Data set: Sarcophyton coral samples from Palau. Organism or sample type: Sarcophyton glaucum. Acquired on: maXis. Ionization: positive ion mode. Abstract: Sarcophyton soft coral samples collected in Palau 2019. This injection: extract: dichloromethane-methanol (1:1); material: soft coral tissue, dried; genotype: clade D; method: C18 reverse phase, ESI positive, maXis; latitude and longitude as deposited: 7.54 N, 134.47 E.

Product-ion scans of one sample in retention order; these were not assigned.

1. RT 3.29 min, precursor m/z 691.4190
355.179 | 0.05
357.194 | 1.00
358.198 | 0.23
359.209 | 0.12
360.214 | 0.02

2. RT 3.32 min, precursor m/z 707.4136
355.179 | 0.18
356.182 | 0.10
357.194 | 1.00
358.198 | 0.23
359.209 | 0.11
371.174 | 0.14
372.178 | 0.04
373.190 | 0.43
374.193 | 0.09
375.204 | 0.07

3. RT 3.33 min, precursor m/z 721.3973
355.179 | 0.73
356.182 | 0.19
357.195 | 1.00
358.198 | 0.21
371.174 | 0.46
373.189 | 0.39
385.191 | 0.17
387.170 | 0.41
387.203 | 0.28
389.185 | 0.39

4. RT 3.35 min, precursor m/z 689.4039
355.179 | 0.90
356.182 | 0.19
357.195 | 1.00
358.198 | 0.21
359.209 | 0.13
360.213 | 0.02

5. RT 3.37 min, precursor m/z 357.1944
105.039 | 0.01
107.054 | 0.02
121.072 | 0.01
133.075 | 0.01
161.072 | 0.01
177.068 | 0.01
327.181 | 0.02
339.182 | 0.02
355.180 | 0.26
357.194 | 1.00

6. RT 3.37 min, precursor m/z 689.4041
355.179 | 0.25
356.183 | 0.06
357.195 | 1.00
358.198 | 0.20
359.209 | 0.15
360.213 | 0.02

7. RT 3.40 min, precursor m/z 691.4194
355.178 | 0.10
356.182 | 0.03
357.195 | 1.00
358.198 | 0.23
359.210 | 0.22
360.214 | 0.04

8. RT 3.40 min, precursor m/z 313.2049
105.039 | 0.53
119.057 | 0.41
131.058 | 0.42
143.059 | 0.42
157.077 | 0.50
159.057 | 0.47
161.073 | 1.00
171.094 | 0.45
173.074 | 0.49
175.090 | 0.67

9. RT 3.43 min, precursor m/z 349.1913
105.039 | 0.72
107.055 | 0.68
119.057 | 1.00
131.057 | 0.78
133.074 | 0.84
135.053 | 0.57
143.059 | 0.60
145.075 | 1.00
157.077 | 0.69
159.093 | 0.63

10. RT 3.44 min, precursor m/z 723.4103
343.178 | 0.18
357.194 | 1.00
358.199 | 0.23
359.209 | 0.29
371.175 | 0.16
373.191 | 0.52
374.195 | 0.13
387.171 | 0.11
387.206 | 0.13
389.186 | 0.26

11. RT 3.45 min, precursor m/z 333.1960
105.039 | 0.91
119.057 | 0.96
133.074 | 0.84
135.054 | 1.00
145.076 | 0.98
147.091 | 0.71
149.071 | 0.72
157.077 | 0.85
159.093 | 0.80
175.090 | 0.95

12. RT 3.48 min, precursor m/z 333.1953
105.039 | 0.88
119.056 | 0.99
131.058 | 0.90
133.074 | 0.96
135.053 | 0.79
145.076 | 1.00
147.092 | 0.74
157.076 | 0.91
161.071 | 0.77
175.090 | 0.93

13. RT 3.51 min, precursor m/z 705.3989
355.179 | 1.00
356.182 | 0.23
357.192 | 0.07
371.172 | 0.11
372.175 | 0.02
373.190 | 0.21
374.194 | 0.05
375.205 | 0.04

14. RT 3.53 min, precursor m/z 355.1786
105.039 | 0.01
119.055 | 0.01
131.058 | 0.01
135.053 | 0.01
145.076 | 0.01
157.079 | 0.01
163.051 | 0.01
327.148 | 0.01
337.167 | 0.01
355.179 | 1.00

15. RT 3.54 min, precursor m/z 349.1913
105.039 | 0.84
119.057 | 0.99
131.058 | 0.65
133.074 | 0.97
143.059 | 0.67
145.076 | 0.94
157.077 | 0.71
159.093 | 0.65
163.052 | 0.74
177.069 | 1.00

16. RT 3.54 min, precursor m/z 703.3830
355.179 | 1.00
356.182 | 0.19
357.194 | 0.26
358.197 | 0.05
369.159 | 0.05
371.174 | 0.24
372.178 | 0.05
373.190 | 0.33
374.194 | 0.07
375.207 | 0.04

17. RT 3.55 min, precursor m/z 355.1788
93.037 | 0.04
105.039 | 0.03
119.056 | 0.03
121.071 | 0.04
133.075 | 0.04
145.074 | 0.02
159.094 | 0.03
177.067 | 0.02
353.164 | 0.02
355.179 | 1.00

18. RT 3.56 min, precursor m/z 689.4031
339.183 | 0.03
341.198 | 0.04
353.163 | 0.02
355.179 | 1.00
356.182 | 0.22
357.195 | 0.65
358.198 | 0.12
359.209 | 0.15
360.214 | 0.02
373.191 | 0.05

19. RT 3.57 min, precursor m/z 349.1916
105.039 | 0.76
107.055 | 0.88
119.056 | 1.00
131.058 | 0.87
133.074 | 0.66
135.054 | 0.90
145.075 | 0.90
157.077 | 0.75
163.051 | 0.76
175.090 | 0.95

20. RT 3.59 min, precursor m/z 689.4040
339.183 | 0.08
341.198 | 0.07
343.215 | 0.06
353.164 | 0.07
355.179 | 0.87
356.182 | 0.20
357.194 | 1.00
358.199 | 0.21
359.211 | 0.20
373.190 | 0.08

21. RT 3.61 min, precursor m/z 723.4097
355.179 | 0.46
356.183 | 0.11
357.193 | 0.10
359.210 | 0.04
371.175 | 0.28
372.178 | 0.09
373.190 | 1.00
374.194 | 0.23
375.201 | 0.06
389.186 | 0.03

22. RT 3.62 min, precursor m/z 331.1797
105.039 | 0.65
131.058 | 0.75
133.075 | 0.72
135.054 | 0.74
145.075 | 1.00
147.055 | 0.69
157.078 | 0.85
161.072 | 0.70
173.074 | 0.67
177.069 | 0.83

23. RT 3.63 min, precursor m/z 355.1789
105.040 | 0.06
107.055 | 0.04
131.059 | 0.03
147.054 | 0.03
157.074 | 0.03
175.090 | 0.06
209.111 | 0.03
339.184 | 0.05
353.163 | 0.07
355.179 | 1.00

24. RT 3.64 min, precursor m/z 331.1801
105.039 | 0.78
107.055 | 0.70
119.057 | 0.88
131.058 | 0.96
133.074 | 0.89
135.054 | 0.90
145.075 | 1.00
149.071 | 0.88
157.076 | 0.79
171.094 | 0.68

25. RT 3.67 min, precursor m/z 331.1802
105.039 | 0.86
107.055 | 0.77
119.057 | 0.86
131.058 | 0.89
133.073 | 0.83
143.060 | 0.82
145.076 | 1.00
157.078 | 0.91
159.092 | 0.87
171.094 | 0.94

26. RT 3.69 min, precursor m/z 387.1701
188.023 | 1.00
199.054 | 0.15
203.124 | 0.27
227.087 | 0.70
228.089 | 0.14
255.083 | 0.25
325.131 | 0.51
369.159 | 0.16
385.190 | 0.21
387.169 | 0.27

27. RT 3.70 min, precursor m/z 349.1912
105.039 | 0.68
119.057 | 1.00
133.074 | 0.69
135.053 | 0.98
145.076 | 0.78
149.071 | 0.74
157.077 | 0.76
159.093 | 0.72
161.073 | 0.69
175.090 | 0.99

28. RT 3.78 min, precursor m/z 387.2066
124.993 | 0.16
166.135 | 0.06
188.024 | 0.06
208.150 | 0.12
285.169 | 0.39
286.172 | 0.05
330.194 | 0.04
358.191 | 0.05
385.192 | 0.04
387.206 | 1.00

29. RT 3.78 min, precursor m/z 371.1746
188.024 | 0.09
203.124 | 0.02
227.087 | 0.03
311.150 | 0.09
325.130 | 1.00
326.134 | 0.15
339.147 | 0.23
340.150 | 0.03
355.179 | 0.03
371.175 | 0.04

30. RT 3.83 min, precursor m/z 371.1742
188.024 | 0.10
311.149 | 0.10
325.130 | 1.00
326.134 | 0.15
339.146 | 0.24
340.151 | 0.05
353.161 | 0.06
355.179 | 0.64
356.182 | 0.07
371.174 | 0.11

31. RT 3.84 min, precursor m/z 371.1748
188.024 | 0.11
227.088 | 0.05
311.150 | 0.11
325.130 | 1.00
326.134 | 0.18
339.147 | 0.29
340.152 | 0.05
353.163 | 0.04
355.178 | 0.31
371.174 | 0.15

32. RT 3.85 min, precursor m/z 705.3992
325.131 | 0.43
353.163 | 0.18
355.179 | 0.42
356.183 | 0.09
357.195 | 0.25
359.210 | 0.18
371.175 | 1.00
372.178 | 0.23
373.190 | 0.32
387.207 | 0.09

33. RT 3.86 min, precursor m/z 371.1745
188.024 | 0.08
227.087 | 0.02
311.150 | 0.09
313.130 | 0.03
325.130 | 1.00
326.134 | 0.14
339.147 | 0.18
353.163 | 0.07
355.178 | 0.05
371.175 | 0.05

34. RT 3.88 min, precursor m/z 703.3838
311.151 | 0.12
325.131 | 0.58
326.134 | 0.12
353.164 | 0.28
354.168 | 0.08
355.179 | 0.33
357.195 | 0.31
359.211 | 0.11
371.175 | 1.00
372.178 | 0.21

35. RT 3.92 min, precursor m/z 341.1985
91.020 | 0.05
93.036 | 0.08
105.041 | 0.06
107.055 | 0.11
130.976 | 0.05
156.011 | 0.06
157.075 | 0.05
159.093 | 0.06
339.183 | 0.29
341.200 | 1.00

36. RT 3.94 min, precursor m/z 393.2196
105.038 | 0.62
107.055 | 0.69
133.074 | 0.64
145.075 | 0.88
147.090 | 0.74
161.073 | 0.64
171.094 | 0.69
175.089 | 0.59
177.069 | 0.82
355.177 | 1.00

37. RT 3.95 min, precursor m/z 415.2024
157.078 | 0.08
327.154 | 0.08
353.161 | 0.62
354.167 | 0.14
355.178 | 1.00
356.181 | 0.28
371.151 | 0.10
389.158 | 0.13
413.187 | 0.31
415.202 | 0.85

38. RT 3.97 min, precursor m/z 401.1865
311.148 | 0.16
325.131 | 1.00
326.133 | 0.19
339.148 | 0.25
339.182 | 0.11
341.197 | 0.16
353.162 | 0.08
371.173 | 0.17
399.207 | 0.18
401.184 | 0.19

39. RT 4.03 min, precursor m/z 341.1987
105.039 | 0.09
107.055 | 0.08
119.058 | 0.12
135.052 | 0.06
149.073 | 0.07
157.078 | 0.09
161.110 | 0.06
323.190 | 0.09
339.183 | 0.23
341.198 | 1.00

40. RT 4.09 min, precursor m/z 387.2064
119.057 | 0.02
124.992 | 0.13
285.169 | 0.38
286.173 | 0.07
305.161 | 0.02
343.141 | 0.03
355.181 | 0.03
357.194 | 0.02
385.191 | 0.06
387.206 | 1.00

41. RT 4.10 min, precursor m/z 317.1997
105.039 | 0.88
107.055 | 0.80
119.056 | 0.98
131.058 | 0.82
133.074 | 0.96
145.075 | 1.00
157.077 | 0.88
159.093 | 0.78
171.094 | 0.72
175.090 | 0.75

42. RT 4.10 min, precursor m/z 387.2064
124.993 | 0.14
145.075 | 0.02
285.169 | 0.42
286.173 | 0.04
305.162 | 0.03
327.180 | 0.02
355.181 | 0.03
385.189 | 0.05
385.224 | 0.02
387.207 | 1.00

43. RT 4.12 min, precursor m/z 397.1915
95.052 | 0.32
131.059 | 0.37
133.073 | 0.39
143.059 | 0.40
145.076 | 0.40
161.072 | 0.31
337.168 | 0.52
339.181 | 0.82
355.175 | 0.35
397.190 | 1.00

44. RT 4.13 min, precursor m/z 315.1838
105.039 | 1.00
107.055 | 0.78
119.056 | 0.77
133.074 | 0.69
145.075 | 0.70
149.070 | 0.60
157.077 | 0.63
159.093 | 0.67
161.072 | 0.65
183.095 | 0.67

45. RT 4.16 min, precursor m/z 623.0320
331.945 | 0.10
393.963 | 0.17
413.971 | 0.12
415.966 | 0.11
455.983 | 0.16
475.991 | 0.20
477.984 | 0.29
540.004 | 0.81
558.014 | 0.27
623.031 | 1.00

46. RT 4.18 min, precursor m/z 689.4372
339.182 | 0.09
341.199 | 1.00
342.202 | 0.24
355.180 | 0.24
357.195 | 0.26
359.211 | 0.19
369.196 | 0.07
371.211 | 0.80
372.214 | 0.18
373.191 | 0.17

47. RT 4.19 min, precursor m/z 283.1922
105.038 | 0.90
145.075 | 0.83
157.078 | 1.00
159.093 | 0.55
169.078 | 0.83
171.094 | 0.58
183.096 | 0.69
185.111 | 0.49
197.111 | 0.60
211.129 | 0.72

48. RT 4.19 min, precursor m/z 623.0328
331.943 | 0.07
393.963 | 0.14
413.971 | 0.09
455.983 | 0.12
475.990 | 0.13
477.987 | 0.26
540.004 | 0.74
541.006 | 0.07
558.016 | 0.23
623.032 | 1.00

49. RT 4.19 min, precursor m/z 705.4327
341.199 | 1.00
342.203 | 0.23
355.178 | 0.37
357.194 | 0.45
359.210 | 0.23
371.175 | 0.11
371.211 | 0.30
373.190 | 0.17
385.191 | 0.29
387.207 | 0.15

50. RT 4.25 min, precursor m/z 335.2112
105.039 | 0.88
107.054 | 0.96
119.057 | 0.90
131.058 | 0.81
133.074 | 0.81
145.076 | 1.00
147.091 | 0.77
161.072 | 0.82
175.089 | 0.83
283.193 | 0.95

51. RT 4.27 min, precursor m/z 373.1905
119.056 | 0.16
159.093 | 0.12
169.078 | 0.13
171.095 | 0.14
175.090 | 0.15
353.200 | 0.56
355.178 | 0.28
371.179 | 0.12
371.210 | 0.46
373.191 | 1.00

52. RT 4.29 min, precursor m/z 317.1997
105.039 | 0.82
107.055 | 0.74
119.056 | 1.00
131.059 | 0.75
133.074 | 0.99
143.060 | 0.87
145.076 | 0.98
157.077 | 0.79
159.093 | 0.84
161.073 | 0.79

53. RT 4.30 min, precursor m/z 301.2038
105.039 | 0.73
119.056 | 0.81
121.072 | 0.54
131.058 | 0.54
133.075 | 0.64
143.059 | 0.52
145.076 | 0.74
149.071 | 0.67
159.093 | 0.64
175.089 | 1.00

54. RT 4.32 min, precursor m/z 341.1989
107.055 | 0.17
119.056 | 0.22
121.072 | 0.11
149.069 | 0.11
157.077 | 0.11
159.094 | 0.11
161.108 | 0.11
175.089 | 0.11
339.183 | 0.24
341.198 | 1.00

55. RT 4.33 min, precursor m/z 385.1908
105.040 | 0.16
119.057 | 0.19
133.073 | 0.18
149.071 | 0.20
157.079 | 0.23
175.088 | 0.16
187.125 | 0.16
325.163 | 0.15
383.210 | 0.20
385.191 | 1.00

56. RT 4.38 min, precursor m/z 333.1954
105.039 | 0.86
107.055 | 0.85
119.057 | 0.99
133.074 | 0.88
135.054 | 0.83
145.076 | 0.81
147.055 | 0.87
149.071 | 1.00
157.077 | 0.80
175.089 | 0.87

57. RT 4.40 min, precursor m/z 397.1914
121.073 | 0.03
143.058 | 0.04
145.076 | 0.03
159.094 | 0.04
163.054 | 0.04
337.168 | 0.14
338.173 | 0.04
339.184 | 0.08
357.195 | 0.03
397.191 | 1.00

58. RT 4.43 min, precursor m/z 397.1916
107.056 | 0.01
131.059 | 0.01
145.075 | 0.01
149.071 | 0.01
175.089 | 0.02
337.168 | 0.04
339.183 | 0.05
340.186 | 0.01
357.195 | 0.01
397.191 | 1.00

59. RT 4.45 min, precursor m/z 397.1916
109.071 | 0.01
121.073 | 0.01
133.074 | 0.01
149.073 | 0.01
159.093 | 0.01
337.167 | 0.03
339.182 | 0.04
340.186 | 0.01
357.196 | 0.03
397.192 | 1.00

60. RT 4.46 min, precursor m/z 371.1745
163.050 | 0.20
171.019 | 0.10
186.044 | 0.95
187.049 | 0.11
199.053 | 1.00
213.070 | 0.53
283.117 | 0.68
339.146 | 0.17
369.196 | 0.13
371.174 | 0.19

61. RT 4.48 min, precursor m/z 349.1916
105.039 | 0.81
107.054 | 0.60
109.034 | 0.68
119.057 | 1.00
133.073 | 0.80
135.053 | 0.99
145.076 | 0.70
149.071 | 0.66
161.072 | 0.71
175.090 | 0.70

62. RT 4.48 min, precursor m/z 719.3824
186.044 | 0.37
283.118 | 0.22
353.163 | 0.23
355.179 | 0.34
357.194 | 0.27
359.209 | 0.22
369.195 | 0.23
371.176 | 0.92
371.210 | 1.00
385.191 | 0.63

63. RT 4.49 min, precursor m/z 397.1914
107.054 | 0.15
159.094 | 0.12
161.073 | 0.13
264.254 | 0.38
282.265 | 0.61
300.277 | 0.50
301.279 | 0.12
339.182 | 0.38
357.194 | 0.14
397.193 | 1.00

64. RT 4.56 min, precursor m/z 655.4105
109.034 | 0.05
305.131 | 0.06
338.190 | 0.22
338.692 | 0.09
339.190 | 0.04
341.200 | 1.00
342.202 | 0.14
357.165 | 0.07
359.210 | 0.04
375.176 | 0.04

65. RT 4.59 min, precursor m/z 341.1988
95.017 | 0.01
109.033 | 0.02
121.072 | 0.02
131.057 | 0.02
133.073 | 0.02
145.076 | 0.02
157.076 | 0.02
159.094 | 0.01
339.183 | 0.40
341.199 | 1.00

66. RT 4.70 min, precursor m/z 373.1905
93.037 | 0.03
119.056 | 0.02
133.074 | 0.02
145.077 | 0.02
159.093 | 0.02
171.093 | 0.03
177.068 | 0.03
339.180 | 0.03
371.210 | 0.69
373.190 | 1.00

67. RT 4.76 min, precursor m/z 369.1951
159.091 | 0.01
161.073 | 0.01
163.053 | 0.01
337.166 | 0.01
339.181 | 0.01
341.163 | 0.01
367.177 | 0.01
369.195 | 1.00

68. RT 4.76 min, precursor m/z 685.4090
339.184 | 0.04
341.199 | 0.12
342.201 | 0.02
343.214 | 0.03
369.195 | 1.00
370.199 | 0.22
371.208 | 0.07

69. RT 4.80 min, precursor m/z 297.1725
105.040 | 0.67
119.057 | 0.82
143.060 | 0.89
145.076 | 1.00
157.077 | 0.69
161.073 | 0.68
173.073 | 0.78
183.096 | 0.74
209.114 | 0.65
223.130 | 0.73

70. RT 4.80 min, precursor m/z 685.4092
339.183 | 0.08
341.199 | 0.30
342.201 | 0.07
343.213 | 0.04
355.177 | 0.02
369.195 | 1.00
370.199 | 0.23
371.210 | 0.13
372.213 | 0.02

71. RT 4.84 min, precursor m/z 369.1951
145.075 | 0.01
337.167 | 0.02
338.170 | 0.01
339.182 | 0.01
367.176 | 0.01
369.195 | 1.00

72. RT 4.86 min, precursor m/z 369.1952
337.168 | 0.02
338.171 | 0.01
339.182 | 0.01
367.178 | 0.01
369.195 | 1.00

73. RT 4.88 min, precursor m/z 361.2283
105.039 | 0.13
109.035 | 1.00
121.073 | 0.12
133.074 | 0.12
145.075 | 0.15
149.070 | 0.15
151.051 | 0.18
157.077 | 0.12
175.090 | 0.16
179.083 | 0.11

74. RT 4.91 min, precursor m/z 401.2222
145.073 | 0.04
147.091 | 0.04
157.079 | 0.04
161.072 | 0.04
187.127 | 0.04
339.182 | 0.10
341.202 | 0.21
342.200 | 0.06
399.206 | 1.00
401.222 | 0.45

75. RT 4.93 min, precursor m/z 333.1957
105.039 | 0.61
119.057 | 0.83
133.074 | 0.97
145.075 | 0.65
147.055 | 0.78
147.092 | 0.62
149.072 | 1.00
159.093 | 0.61
161.072 | 0.75
165.068 | 0.80

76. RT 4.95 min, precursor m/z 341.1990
145.075 | 0.12
149.070 | 0.10
169.079 | 0.09
173.110 | 0.08
175.088 | 0.07
225.144 | 0.07
265.183 | 0.08
283.193 | 0.08
339.183 | 0.31
341.199 | 1.00

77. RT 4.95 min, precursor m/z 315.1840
105.039 | 0.85
107.055 | 0.74
119.056 | 0.98
131.059 | 0.80
133.074 | 1.00
143.060 | 0.79
145.076 | 0.76
157.077 | 0.78
159.093 | 0.97
163.052 | 0.79

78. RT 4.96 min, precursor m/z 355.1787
105.038 | 0.03
109.034 | 0.02
133.073 | 0.02
143.061 | 0.03
147.090 | 0.02
159.092 | 0.02
175.089 | 0.03
188.025 | 0.03
353.162 | 0.03
355.179 | 1.00

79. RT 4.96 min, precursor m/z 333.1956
105.039 | 0.78
107.055 | 0.91
119.056 | 1.00
131.058 | 0.89
133.074 | 0.99
135.054 | 0.89
145.076 | 0.85
147.092 | 0.79
159.093 | 0.88
175.090 | 0.87

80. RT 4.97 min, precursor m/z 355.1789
119.057 | 0.02
121.035 | 0.01
147.053 | 0.01
147.093 | 0.01
159.093 | 0.01
161.072 | 0.02
171.096 | 0.01
188.019 | 0.01
353.163 | 0.02
355.179 | 1.00

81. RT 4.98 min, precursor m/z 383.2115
107.055 | 0.05
109.034 | 0.05
145.075 | 0.05
147.055 | 0.07
149.070 | 0.06
161.072 | 0.08
323.187 | 0.43
324.193 | 0.08
341.199 | 0.05
383.212 | 1.00

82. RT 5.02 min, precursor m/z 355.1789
105.040 | 0.03
119.057 | 0.02
135.091 | 0.03
143.061 | 0.03
145.075 | 0.02
149.072 | 0.02
157.078 | 0.02
161.071 | 0.03
175.091 | 0.02
355.179 | 1.00

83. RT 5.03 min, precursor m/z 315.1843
105.039 | 1.00
107.055 | 0.75
119.057 | 0.76
131.058 | 0.74
133.075 | 0.99
143.060 | 0.69
145.076 | 0.81
161.072 | 0.71
163.052 | 0.99
171.094 | 0.70

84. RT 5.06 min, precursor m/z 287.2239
105.039 | 0.73
107.055 | 0.66
119.056 | 1.00
123.088 | 0.79
131.058 | 0.54
133.074 | 0.92
147.091 | 0.68
159.092 | 0.84
171.095 | 0.70
173.110 | 0.72

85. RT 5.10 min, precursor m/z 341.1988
105.038 | 0.05
119.056 | 0.06
133.074 | 0.06
145.074 | 0.05
147.093 | 0.05
149.073 | 0.06
157.078 | 0.07
159.093 | 0.05
339.181 | 0.32
341.198 | 1.00

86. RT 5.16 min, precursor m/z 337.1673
93.038 | 0.04
95.053 | 0.04
107.054 | 0.05
119.057 | 0.04
133.074 | 0.05
135.054 | 0.04
145.075 | 0.04
159.093 | 0.04
161.074 | 0.06
337.167 | 1.00

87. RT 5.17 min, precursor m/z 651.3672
337.168 | 1.00
338.171 | 0.19
339.182 | 0.40
340.186 | 0.05
341.199 | 0.54
342.204 | 0.04
649.369 | 0.03

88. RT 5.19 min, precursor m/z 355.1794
95.054 | 0.02
105.040 | 0.03
107.055 | 0.02
145.075 | 0.02
157.077 | 0.02
159.093 | 0.02
242.147 | 0.02
283.116 | 0.02
298.142 | 0.03
355.179 | 1.00

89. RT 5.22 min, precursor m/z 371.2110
95.052 | 0.03
145.077 | 0.04
159.094 | 0.03
172.026 | 0.10
173.035 | 0.04
177.066 | 0.03
339.182 | 0.12
340.187 | 0.03
369.196 | 0.39
371.211 | 1.00

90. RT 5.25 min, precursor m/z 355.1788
95.019 | 0.08
107.055 | 0.10
121.072 | 0.10
131.058 | 0.08
133.073 | 0.07
147.090 | 0.08
157.077 | 0.06
159.092 | 0.06
353.171 | 0.06
355.179 | 1.00

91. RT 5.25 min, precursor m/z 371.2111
105.038 | 0.06
119.057 | 0.06
121.073 | 0.06
133.074 | 0.07
135.089 | 0.06
145.075 | 0.06
173.112 | 0.06
369.195 | 1.00
369.250 | 0.08
371.211 | 0.67

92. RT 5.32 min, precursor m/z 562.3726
86.063 | 0.02
104.076 | 0.62
105.080 | 0.05
132.075 | 0.28
133.078 | 0.02
178.086 | 0.09
179.089 | 0.01
562.373 | 1.00

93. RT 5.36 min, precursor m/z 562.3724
104.076 | 0.59
105.079 | 0.04
132.075 | 0.20
133.076 | 0.03
178.085 | 0.08
209.084 | 0.03
357.165 | 0.03
399.176 | 0.04
417.195 | 0.03
562.374 | 1.00

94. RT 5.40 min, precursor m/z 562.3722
86.062 | 0.01
104.076 | 0.59
105.079 | 0.03
132.074 | 0.19
133.078 | 0.02
562.372 | 1.00

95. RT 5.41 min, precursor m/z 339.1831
119.057 | 0.13
131.058 | 0.17
133.074 | 0.21
157.077 | 0.14
169.080 | 0.11
173.110 | 0.11
175.128 | 0.10
183.098 | 0.11
337.167 | 0.42
339.183 | 1.00

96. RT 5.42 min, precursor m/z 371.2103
107.057 | 0.03
149.071 | 0.03
177.071 | 0.03
181.101 | 0.08
271.116 | 0.15
299.151 | 0.08
325.130 | 0.04
339.182 | 0.04
369.194 | 0.42
371.211 | 1.00

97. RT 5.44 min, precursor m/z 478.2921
136.046 | 0.06
146.984 | 0.09
218.133 | 0.09
272.184 | 0.04
354.268 | 0.79
355.271 | 0.17
403.245 | 0.28
404.250 | 0.16
416.253 | 0.06
478.291 | 1.00

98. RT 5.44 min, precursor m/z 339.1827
79.019 | 0.04
81.035 | 0.05
105.038 | 0.03
119.057 | 0.05
133.075 | 0.07
147.089 | 0.04
159.056 | 0.04
161.073 | 0.05
337.166 | 0.28
339.182 | 1.00

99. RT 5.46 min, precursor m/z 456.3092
95.053 | 0.10
123.090 | 0.11
168.046 | 0.28
196.150 | 0.26
208.150 | 0.19
264.218 | 0.18
276.218 | 0.11
332.283 | 1.00
333.287 | 0.17
454.287 | 0.11

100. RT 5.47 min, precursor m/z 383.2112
105.039 | 0.03
131.059 | 0.03
145.076 | 0.03
321.173 | 0.21
322.175 | 0.05
323.187 | 0.09
339.182 | 0.06
341.196 | 0.04
381.195 | 1.00
383.209 | 0.24

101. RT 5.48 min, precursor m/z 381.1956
119.056 | 0.02
145.075 | 0.02
147.091 | 0.02
159.093 | 0.02
321.171 | 0.19
322.175 | 0.03
323.187 | 0.05
339.182 | 0.09
340.185 | 0.03
381.195 | 1.00

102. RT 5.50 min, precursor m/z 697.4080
321.172 | 0.04
323.187 | 0.05
339.182 | 0.08
381.195 | 1.00
382.199 | 0.22
383.210 | 0.35
384.214 | 0.09
385.226 | 0.09

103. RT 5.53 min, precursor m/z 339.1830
105.039 | 0.01
107.056 | 0.01
109.069 | 0.01
119.056 | 0.01
131.057 | 0.02
133.074 | 0.02
135.055 | 0.01
157.077 | 0.02
337.167 | 0.06
339.183 | 1.00

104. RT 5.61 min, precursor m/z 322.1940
133.074 | 0.04
145.075 | 0.04
147.093 | 0.04
154.040 | 0.04
161.049 | 0.04
171.070 | 0.29
180.077 | 0.70
189.083 | 1.00
198.089 | 0.06
322.194 | 0.20

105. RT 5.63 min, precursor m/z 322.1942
107.055 | 0.05
133.073 | 0.05
145.077 | 0.06
154.040 | 0.04
159.092 | 0.04
171.071 | 0.24
180.077 | 0.64
189.083 | 1.00
198.088 | 0.06
322.194 | 0.15

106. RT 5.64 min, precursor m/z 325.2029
93.037 | 0.07
105.038 | 0.13
107.055 | 0.08
119.056 | 0.06
171.071 | 0.09
180.078 | 0.26
181.078 | 0.06
189.083 | 0.41
190.087 | 0.06
325.203 | 1.00

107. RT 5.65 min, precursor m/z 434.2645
130.003 | 0.06
152.043 | 0.03
166.061 | 0.15
234.129 | 0.22
235.135 | 0.04
302.198 | 0.05
370.263 | 0.40
371.268 | 0.11
419.241 | 0.05
434.264 | 1.00

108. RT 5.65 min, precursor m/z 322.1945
105.038 | 0.05
107.055 | 0.05
119.057 | 0.05
145.076 | 0.05
159.093 | 0.06
171.071 | 0.27
180.077 | 0.69
189.083 | 1.00
198.089 | 0.06
322.195 | 0.14

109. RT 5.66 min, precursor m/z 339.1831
93.036 | 0.07
105.040 | 0.08
107.055 | 0.05
119.058 | 0.05
121.073 | 0.06
133.073 | 0.05
145.076 | 0.08
189.083 | 0.13
240.251 | 0.07
339.183 | 1.00

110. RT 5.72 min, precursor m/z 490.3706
86.062 | 0.03
104.076 | 0.75
105.079 | 0.04
132.075 | 0.25
133.078 | 0.02
313.262 | 0.03
490.370 | 1.00

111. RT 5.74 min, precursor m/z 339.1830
105.041 | 0.13
107.054 | 0.12
121.074 | 0.14
131.060 | 0.15
135.086 | 0.14
145.036 | 0.11
157.075 | 0.17
201.111 | 0.12
337.166 | 0.22
339.182 | 1.00

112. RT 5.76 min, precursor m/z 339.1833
105.040 | 0.12
107.053 | 0.18
119.056 | 0.11
133.075 | 0.16
143.060 | 0.13
145.075 | 0.11
157.077 | 0.16
161.108 | 0.20
183.091 | 0.11
339.183 | 1.00

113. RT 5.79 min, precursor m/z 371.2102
105.039 | 0.07
119.056 | 0.07
124.994 | 0.07
131.056 | 0.13
135.054 | 0.09
157.075 | 0.08
159.096 | 0.10
299.152 | 0.08
369.195 | 0.84
371.209 | 1.00

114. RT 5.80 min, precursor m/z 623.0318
154.986 | 0.18
252.971 | 0.16
393.964 | 0.14
455.984 | 0.14
475.990 | 0.20
477.986 | 0.28
540.004 | 0.85
541.007 | 0.11
558.016 | 0.28
623.032 | 1.00

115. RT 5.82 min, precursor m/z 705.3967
343.178 | 0.28
355.178 | 0.42
357.194 | 0.35
371.174 | 0.75
373.190 | 0.51
387.171 | 0.69
389.187 | 0.69
403.201 | 0.21
703.385 | 1.00
705.398 | 0.95

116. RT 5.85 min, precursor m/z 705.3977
343.178 | 0.38
355.178 | 0.56
357.193 | 0.28
371.175 | 0.58
373.193 | 0.48
387.170 | 0.35
389.187 | 0.61
390.189 | 0.19
703.385 | 0.92
705.398 | 1.00

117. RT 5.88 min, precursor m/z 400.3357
84.994 | 1.00
85.998 | 0.04
95.052 | 0.03
109.071 | 0.04
144.076 | 0.14
239.222 | 0.06
257.234 | 0.02
341.259 | 0.19
342.262 | 0.05
400.335 | 0.93

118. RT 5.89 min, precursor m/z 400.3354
84.994 | 1.00
85.998 | 0.05
95.053 | 0.02
144.077 | 0.14
239.221 | 0.06
341.259 | 0.16
342.260 | 0.03
400.335 | 0.72
